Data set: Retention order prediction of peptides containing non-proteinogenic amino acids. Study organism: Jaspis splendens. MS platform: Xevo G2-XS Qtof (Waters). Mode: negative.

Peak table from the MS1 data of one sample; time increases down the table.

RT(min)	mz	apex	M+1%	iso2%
12.50	326.184	2.7e2	-	-
12.50	115.926	3.0e2	-	-
12.50	198.860	2.8e2	-	-
12.50	102.931	2.6e2	-	-
12.50	184.864	4.9e2	-	-
12.50	98.936	2.6e2	-	-
12.51	383.716	2.4e2	-	-
12.51	102.935	4.3e2	-	-
12.51	255.062	2.9e2	-	-
12.52	256.065	2.4e2	-	-
12.52	116.922	4.3e2	-	-
12.52	339.208	3.5e2	-	-
12.52	182.988	3.1e2	-	-
12.52	198.869	2.8e2	-	-
12.52	326.184	2.5e2	-	-
12.52	202.853	3.0e2	-	-
12.53	184.859	3.1e2	-	-
12.53	255.058	2.9e2	-	-
12.53	339.194	3.0e2	-	-
12.53	182.984	2.4e2	-	-
12.54	184.864	4.8e2	-	-
12.54	925.212	2.4e2	-	-
12.54	117.932	2.6e2	-	-
12.54	98.939	4.9e2	-	-
12.54	638.171	2.7e2	-	-
12.54	202.859	3.1e2	-	-
12.54	293.176	2.5e2	-	-
12.55	182.990	3.6e2	-	-
12.55	199.845	2.9e2	-	-
12.55	198.863	2.4e2	-	-
12.55	339.198	4.5e2	-	-
12.55	713.188	4.0e2	-	-
12.55	383.706	2.7e2	-	-
12.55	199.858	3.3e2	-	-
12.56	199.853	3.6e2	-	-
12.56	184.859	2.9e2	-	-
12.56	255.072	2.9e2	-	-
12.57	184.869	3.6e2	-	-
12.57	101.940	2.9e2	-	-
12.57	637.145	2.4e2	-	-
